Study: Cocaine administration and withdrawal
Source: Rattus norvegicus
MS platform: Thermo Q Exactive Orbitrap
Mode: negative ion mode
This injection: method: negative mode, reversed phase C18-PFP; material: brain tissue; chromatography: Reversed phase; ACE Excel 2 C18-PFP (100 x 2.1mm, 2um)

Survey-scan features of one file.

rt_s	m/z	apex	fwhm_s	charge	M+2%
339	363.2	5.5e4	2	1	-
339	478.3	2.1e5	2	1	6
340	554.1	7.2e4	2	1	-
340	568.0	6.4e4	2	-	-
341	452.3	6.6e4	2	1	-
341	345.3	2.7e5	44	-	-
343	299.4	4.6e4	3	1	-
344	478.3	9.9e5	2	1	5
344	297.3	1.4e5	2	1	-
344	561.7	8.5e4	2	1	23
344	957.0	6.3e4	2	1	29
344	583.8	4.6e4	4	-	-
344	695.4	5.2e4	2	1	12
344	604.1	5.1e4	2	1	-
344	618.1	4.6e4	2	1	-
345	831.6	5.4e4	19	-	-
345	517.5	4.8e4	15	-	-
346	580.1	1.3e5	2	1	-
346	594.0	9.7e4	2	1	9
346	459.4	4.9e4	5	1	-
346	389.2	4.2e5	2	1	7
346	283.3	2.2e5	2	1	-
346	301.2	1.5e5	2	1	-
346	375.0	5.5e4	2	1	-
346	315.3	5.4e4	2	1	-
346	418.7	5.2e4	3	1	-
346	406.9	4.8e4	3	1	-
347	418.5	4.7e4	3	1	-
347	860.8	4.0e4	4	-	-
348	395.0	9.0e4	3	1	-
348	646.6	8.7e4	28	1	-
348	559.5	8.4e4	15	-	-
348	759.6	5.6e4	18	-	-
349	277.2	3.5e5	2	1	-
349	365.2	1.2e5	2	1	-
349	259.3	1.0e5	2	1	-
349	394.4	9.8e4	3	-	-
349	648.7	1.4e5	29	1	17
349	351.0	1.2e5	3	1	-
350	896.9	4.6e4	8	-	-
351	560.6	4.6e4	13	-	-
351	400.9	7.4e4	4	-	-
352	283.3	2.3e5	4	1	-
352	445.4	1.6e5	27	-	-
352	357.0	7.9e4	3	1	-
352	873.6	5.7e4	15	-	-
352	832.6	5.0e4	30	-	-
352	632.7	4.6e4	10	-	-
352	311.4	9.3e5	2	1	3
353	253.3	2.2e5	3	1	-
353	370.8	1.2e5	2	1	-
353	327.0	7.8e4	2	1	-
356	415.2	6.1e4	3	1	-
356	480.4	3.7e5	2	1	7
356	279.3	6.3e4	3	1	-
356	861.4	4.3e4	10	-	-
357	659.6	8.2e4	10	1	-
357	367.4	2.0e5	4	1	-
358	303.3	3.1e5	2	1	5
358	391.2	3.0e5	2	1	7
358	285.2	2.9e5	2	1	3
358	420.6	1.2e5	2	1	-
358	376.5	8.2e4	2	-	-
358	377.2	7.1e4	2	1	8
358	409.1	6.5e4	2	1	-
358	317.3	5.1e4	2	1	-
358	965.3	1.4e5	3	1	-
359	311.3	7.4e4	4	1	-
360	582.1	1.5e5	2	1	7
360	596.0	1.4e5	2	1	6
360	279.3	6.0e5	2	1	-
360	396.8	2.7e5	2	1	3
360	353.0	2.2e5	4	1	-
360	352.3	6.1e4	2	-	-
361	352.8	2.2e5	4	1	3
361	395.7	4.4e4	3	-	-
361	979.3	4.0e4	8	-	-
362	877.3	4.7e4	32	-	-
363	889.2	1.2e5	19	-	-
363	403.3	4.0e4	8	-	-
364	417.3	1.0e5	3	1	-
364	714.5	4.6e4	10	1	-
364	446.5	6.3e4	27	-	-
365	533.5	4.7e4	5	1	-
366	890.3	5.7e4	17	-	-
368	409.4	1.6e5	4	1	5
369	305.4	4.1e4	2	1	-
369	925.1	1.6e5	5	1	-
369	888.3	6.6e4	16	-	-
369	901.3	6.0e4	13	-	-
370	925.4	1.6e5	4	-	-
370	810.6	7.6e4	13	-	-
370	936.2	4.8e4	6	-	-
371	863.5	9.9e4	6	1	-
371	861.5	4.5e4	6	-	-
371	874.6	4.4e4	6	-	-
372	875.3	2.1e5	23	1	-
372	862.3	8.1e4	35	-	-
373	281.3	6.7e4	3	-	-
376	400.9	5.5e4	4	1	-
